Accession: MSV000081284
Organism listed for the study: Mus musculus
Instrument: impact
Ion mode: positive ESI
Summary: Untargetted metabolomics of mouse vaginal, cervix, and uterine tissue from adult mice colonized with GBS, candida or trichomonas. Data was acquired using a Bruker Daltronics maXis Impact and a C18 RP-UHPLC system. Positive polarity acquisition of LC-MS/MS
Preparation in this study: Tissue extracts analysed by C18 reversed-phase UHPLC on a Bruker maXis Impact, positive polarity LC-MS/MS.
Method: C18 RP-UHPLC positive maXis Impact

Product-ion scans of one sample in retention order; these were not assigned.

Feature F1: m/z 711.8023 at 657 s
moz <- c(120.9631, 146.9795, 164.0032, 184.0704, 570.5102, 571.5196, 668.4865, 669.4890, 708.4981, 711.8024)
h <- c(4, 3, 5, 6, 9, 4, 4, 3, 3, 100)

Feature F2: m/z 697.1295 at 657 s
moz <- c(146.9786, 226.9466, 495.4246, 496.4295, 517.4111, 641.3940, 642.4031, 648.4314, 648.7604, 697.1246)
h <- c(32, 8, 15, 4, 12, 11, 5, 7, 6, 100)

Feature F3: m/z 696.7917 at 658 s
moz <- c(86.0967, 146.9784, 226.9467, 495.4297, 517.4091, 641.4058, 642.4033, 648.0858, 648.4308, 696.7948)
h <- c(7, 24, 9, 11, 12, 7, 4, 5, 5, 100)

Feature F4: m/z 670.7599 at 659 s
moz <- c(129.9866, 226.9461, 265.9500, 648.0959, 648.4297, 648.7614, 649.1008, 649.4341, 667.4401, 667.7783)
h <- c(6, 15, 4, 72, 100, 46, 13, 6, 5, 6)

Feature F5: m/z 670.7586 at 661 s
moz <- c(158.9622, 226.9469, 648.0975, 648.3628, 648.4285, 648.7663, 649.1006, 667.4487, 667.7765, 668.1224)
h <- c(6, 9, 88, 7, 100, 58, 18, 6, 8, 6)

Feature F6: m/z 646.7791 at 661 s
moz <- c(115.0710, 175.1278, 226.9479, 265.9525, 322.1948, 409.2543, 447.2820, 563.3655, 621.4037, 643.4327)
h <- c(45, 56, 100, 79, 44, 65, 66, 45, 65, 50)

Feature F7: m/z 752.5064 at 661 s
moz <- c(146.9794, 547.4619, 569.4419, 570.4457, 693.4345, 694.4391, 709.3697, 710.3752, 711.3657, 752.5059)
h <- c(100, 35, 59, 26, 52, 21, 39, 22, 16, 73)

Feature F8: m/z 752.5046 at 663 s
moz <- c(146.9790, 547.4608, 548.4595, 569.4442, 570.4456, 693.4324, 694.4350, 709.3637, 711.3655, 752.5050)
h <- c(100, 30, 13, 53, 26, 48, 22, 26, 11, 71)

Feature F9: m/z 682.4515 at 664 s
moz <- c(120.9647, 164.0066, 184.0698, 185.0746, 186.0727, 544.4938, 614.4703, 642.4644, 679.4492, 682.4533)
h <- c(4, 8, 27, 3, 3, 10, 2, 6, 3, 100)

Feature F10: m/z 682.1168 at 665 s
moz <- c(184.0695, 185.0726, 226.9490, 544.4978, 613.4706, 642.4783, 682.1188)
h <- c(44, 4, 2, 4, 3, 3, 100)

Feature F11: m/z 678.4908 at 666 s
moz <- c(184.0695, 185.0716, 226.9460, 678.4981)
h <- c(100, 7, 4, 7)

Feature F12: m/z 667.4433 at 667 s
moz <- c(158.9594, 226.9507, 522.5197, 523.4668, 523.5159, 524.5176, 648.0912, 648.4305, 648.7626, 667.4430)
h <- c(7, 12, 11, 9, 36, 7, 14, 7, 8, 100)

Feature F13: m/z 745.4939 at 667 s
moz <- c(184.0691, 265.9560, 573.4750, 574.4852, 696.7917, 697.1299, 697.7900, 709.3698, 742.5283, 745.4916)
h <- c(43, 11, 22, 7, 8, 12, 6, 7, 6, 100)

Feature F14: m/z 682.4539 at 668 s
moz <- c(86.0958, 120.9654, 164.0048, 184.0700, 185.0733, 544.4966, 642.4722, 643.4816, 679.4371, 682.4532)
h <- c(1, 1, 3, 10, 2, 4, 2, 1, 2, 100)

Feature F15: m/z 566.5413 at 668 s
moz <- c(158.9618, 226.9471, 266.2795, 282.2733, 284.2893, 285.2889, 302.2998, 530.5169, 548.5289, 549.5332)
h <- c(24, 34, 41, 14, 76, 13, 18, 10, 100, 34)

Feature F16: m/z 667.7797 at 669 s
moz <- c(226.9452, 523.4567, 523.5195, 524.5242, 562.5085, 648.0976, 648.4392, 648.7549, 664.4537, 667.7791)
h <- c(4, 2, 10, 4, 2, 2, 2, 2, 2, 100)

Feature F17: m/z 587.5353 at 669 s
moz <- c(216.9195, 587.5379)
h <- c(2, 100)

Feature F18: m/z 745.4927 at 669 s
moz <- c(184.0696, 226.9472, 573.4760, 574.4818, 603.5150, 697.1321, 709.3732, 743.4495, 745.4887)
h <- c(26, 4, 12, 4, 4, 4, 6, 4, 100)

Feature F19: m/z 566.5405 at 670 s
moz <- c(226.9485, 266.2783, 267.2830, 284.2893, 285.2915, 302.3010, 530.5185, 548.5305, 549.5331, 550.5374)
h <- c(16, 46, 9, 90, 20, 11, 12, 100, 44, 10)

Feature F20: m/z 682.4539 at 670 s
moz <- c(117.0884, 164.0055, 184.0691, 185.0723, 544.4940, 545.4984, 613.4694, 642.4747, 679.4495, 682.4551)
h <- c(1, 3, 10, 1, 2, 1, 1, 1, 1, 100)

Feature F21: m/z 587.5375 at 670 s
moz <- c(587.3651, 587.4241, 587.5380)
h <- c(1, 2, 100)

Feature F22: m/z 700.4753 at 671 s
moz <- c(146.9798, 184.0700, 495.4318, 641.3998, 682.4540, 696.7977, 697.1277, 697.4648, 697.7981, 700.4803)
h <- c(28, 100, 16, 17, 15, 34, 42, 35, 20, 18)

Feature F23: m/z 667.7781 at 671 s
moz <- c(226.9486, 389.2431, 409.7665, 447.2890, 522.5309, 523.4588, 523.5157, 524.4654, 524.5294, 667.7795)
h <- c(1, 1, 1, 1, 1, 1, 5, 1, 1, 100)

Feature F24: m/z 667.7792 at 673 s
moz <- c(158.9615, 226.9473, 447.2803, 505.3191, 523.5187, 524.5256, 554.3710, 563.3683, 665.4603, 667.7798)
h <- c(1, 1, 1, 1, 4, 1, 1, 1, 1, 100)

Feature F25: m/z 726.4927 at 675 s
moz <- c(146.9794, 184.0700, 185.0738, 521.4476, 543.4272, 588.5218, 667.4223, 726.4900)
h <- c(21, 100, 5, 7, 9, 7, 11, 12)

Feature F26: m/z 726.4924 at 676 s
moz <- c(146.9798, 184.0701, 521.4465, 543.4295, 667.4243, 685.4235, 686.4249, 726.4922)
h <- c(17, 100, 7, 9, 6, 31, 15, 13)

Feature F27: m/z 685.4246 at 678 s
moz <- c(544.5013, 548.5338, 667.4468, 667.7796, 682.1194, 682.4559, 682.7894, 683.1245, 683.4606, 685.4249)
h <- c(2, 5, 4, 3, 9, 14, 8, 4, 1, 100)

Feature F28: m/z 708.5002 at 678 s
moz <- c(184.0703, 439.1916, 495.2577, 496.2643, 551.3193, 552.3240, 607.3810, 608.3851, 663.4450, 664.4465)
h <- c(35, 10, 66, 23, 86, 30, 100, 42, 86, 43)

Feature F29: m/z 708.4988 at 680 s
moz <- c(184.0700, 439.1947, 495.2576, 496.2624, 551.3181, 552.3219, 607.3807, 608.3848, 663.4429, 664.4484)
h <- c(29, 11, 69, 27, 88, 39, 100, 42, 89, 34)

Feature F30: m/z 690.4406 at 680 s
moz <- c(184.0703, 548.5297, 549.5372, 667.4449, 667.7809, 668.1132, 668.4526, 686.4277, 687.4310, 688.4305)
h <- c(6, 37, 14, 14, 17, 14, 7, 14, 100, 22)

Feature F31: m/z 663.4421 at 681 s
moz <- c(439.1928, 495.2577, 496.2614, 522.5168, 523.5182, 551.3196, 552.3228, 607.3806, 608.3838, 663.4419)
h <- c(29, 100, 32, 33, 13, 63, 26, 39, 13, 17)

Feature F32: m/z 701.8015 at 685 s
moz <- c(146.9799, 158.9614, 184.0699, 185.0742, 226.9482, 362.9205, 495.4311, 517.4127, 641.4063, 701.8039)
h <- c(11, 4, 54, 3, 29, 5, 6, 4, 5, 100)

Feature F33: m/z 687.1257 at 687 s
moz <- c(544.4995, 548.5349, 549.4848, 549.5327, 642.4768, 667.4436, 667.7836, 685.4238, 685.5139, 687.1283)
h <- c(13, 91, 8, 30, 10, 17, 10, 100, 12, 100)

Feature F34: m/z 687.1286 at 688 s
moz <- c(164.0055, 544.4980, 545.5052, 548.5312, 549.5354, 642.4709, 667.7938, 685.4268, 685.5055, 687.1277)
h <- c(9, 6, 5, 51, 18, 7, 6, 45, 6, 100)

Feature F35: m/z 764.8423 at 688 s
moz <- c(146.9795, 158.9603, 184.0687, 226.9500, 362.9215, 599.4985, 716.4822, 752.5078, 764.8444)
h <- c(13, 11, 19, 26, 7, 7, 8, 10, 100)

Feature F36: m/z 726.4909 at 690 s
moz <- c(146.9795, 184.0705, 521.4470, 667.4207, 685.4268, 701.4700, 701.8040, 702.1354, 726.4952)
h <- c(13, 100, 4, 5, 7, 12, 11, 6, 8)

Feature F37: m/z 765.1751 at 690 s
moz <- c(90.9763, 146.9810, 158.9653, 184.0723, 218.9184, 226.9458, 569.4390, 625.5043, 752.5087, 765.1781)
h <- c(4, 12, 5, 11, 4, 14, 4, 4, 4, 100)

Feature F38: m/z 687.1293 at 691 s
moz <- c(164.0077, 184.0700, 544.4979, 548.5333, 549.4827, 549.5345, 642.4694, 685.4285, 685.5195, 687.1289)
h <- c(4, 2, 4, 26, 3, 7, 3, 14, 4, 100)

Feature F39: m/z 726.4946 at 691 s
moz <- c(146.9792, 184.0707, 543.4298, 667.4193, 685.4270, 701.4723, 701.8041, 702.1380, 726.4954)
h <- c(10, 100, 4, 6, 5, 15, 12, 7, 5)

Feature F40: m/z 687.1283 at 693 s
moz <- c(164.0063, 544.5004, 548.5325, 549.4832, 549.5410, 616.4867, 642.4766, 685.4267, 685.5160, 687.1303)
h <- c(3, 2, 20, 2, 5, 2, 2, 10, 3, 100)

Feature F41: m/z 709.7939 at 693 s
moz <- c(164.0066, 495.2530, 551.3245, 570.5093, 663.4485, 686.7960, 687.1290, 687.4630, 687.7958, 707.4962)
h <- c(22, 14, 14, 27, 19, 76, 100, 62, 24, 30)

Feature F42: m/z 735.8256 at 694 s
moz <- c(146.9799, 184.0714, 185.0746, 186.0756, 226.9473, 686.7934, 687.1310, 687.4774, 733.5157, 735.8293)
h <- c(8, 100, 28, 11, 16, 8, 17, 8, 41, 73)

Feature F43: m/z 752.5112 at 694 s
moz <- c(146.9802, 547.4673, 569.4478, 570.4502, 693.4366, 694.4439, 750.1687, 750.5046, 750.8371, 752.5109)
h <- c(100, 41, 76, 30, 67, 28, 65, 80, 57, 96)

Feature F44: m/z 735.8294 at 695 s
moz <- c(146.9786, 184.0705, 185.0732, 226.9491, 686.7911, 687.1252, 687.4648, 732.5399, 733.5163, 735.8259)
h <- c(5, 59, 16, 19, 9, 13, 5, 7, 34, 100)

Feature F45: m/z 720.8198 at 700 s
moz <- c(146.9801, 184.0723, 226.9244, 226.9479, 543.4305, 687.4515, 701.4646, 701.6934, 701.8095, 720.8217)
h <- c(13, 8, 7, 25, 8, 6, 13, 6, 7, 100)

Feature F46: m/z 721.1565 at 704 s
moz <- c(226.9451, 685.4228, 719.5252, 721.1552)
h <- c(3, 3, 2, 100)

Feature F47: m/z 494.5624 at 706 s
moz <- c(90.9772, 158.9617, 226.9498, 242.2807, 270.3170, 492.5471, 494.5630)
h <- c(5, 11, 5, 1, 2, 3, 100)

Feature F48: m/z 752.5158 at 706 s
moz <- c(146.9803, 547.4689, 548.4695, 569.4484, 570.4500, 693.4395, 694.4440, 750.1744, 750.5025, 752.5157)
h <- c(100, 43, 10, 72, 29, 66, 28, 11, 17, 96)

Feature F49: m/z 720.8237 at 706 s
moz <- c(226.9484, 243.9375, 685.4393, 720.8213)
h <- c(6, 3, 4, 100)

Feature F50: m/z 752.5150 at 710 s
moz <- c(86.0980, 146.9804, 184.0711, 547.4683, 548.4709, 569.4486, 570.4529, 693.4395, 694.4453, 752.5139)
h <- c(9, 100, 16, 33, 13, 65, 22, 60, 24, 89)

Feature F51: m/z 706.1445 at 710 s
moz <- c(90.9778, 158.9633, 164.0062, 184.0720, 185.0758, 226.9500, 227.9556, 362.9223, 704.5240, 706.1450)
h <- c(4, 15, 4, 63, 4, 56, 4, 7, 6, 100)

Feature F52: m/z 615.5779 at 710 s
moz <- c(129.9835, 615.5753)
h <- c(3, 100)

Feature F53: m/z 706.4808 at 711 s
moz <- c(158.9628, 184.0724, 185.0749, 226.9498, 294.9371, 362.9248, 668.4926, 704.1924, 704.5142, 706.4811)
h <- c(5, 43, 2, 28, 3, 3, 2, 3, 3, 100)

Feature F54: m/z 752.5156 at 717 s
moz <- c(86.0978, 146.9811, 184.0716, 547.4702, 548.4676, 569.4517, 570.4541, 693.4425, 694.4464, 752.5159)
h <- c(9, 100, 16, 30, 12, 67, 30, 55, 27, 87)

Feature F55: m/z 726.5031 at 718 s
moz <- c(146.9805, 184.0720, 706.1473, 706.4815, 706.8187, 726.5050)
h <- c(7, 100, 12, 12, 8, 4)

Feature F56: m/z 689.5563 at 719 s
moz <- c(120.9661, 164.0076, 184.0712, 216.9202, 226.9501, 548.5384, 549.4887, 549.5407, 550.4888, 550.5477)
h <- c(4, 4, 8, 5, 7, 100, 20, 48, 6, 8)

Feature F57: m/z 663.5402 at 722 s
moz <- c(226.9511, 504.5139, 522.5234, 523.4698, 523.5239, 524.4655, 524.5308)
h <- c(8, 4, 100, 12, 40, 5, 5)

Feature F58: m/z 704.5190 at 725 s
moz <- c(146.9831, 158.9628, 184.0730, 185.0757, 226.9519, 701.4865, 704.5255)
h <- c(7, 5, 100, 6, 22, 4, 4)

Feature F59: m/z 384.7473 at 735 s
moz <- c(86.0983, 136.9326, 154.9414, 163.0155, 190.9620, 303.1839, 319.1949, 337.2048, 338.2081, 355.2151)
h <- c(14, 12, 15, 21, 13, 38, 23, 100, 15, 14)
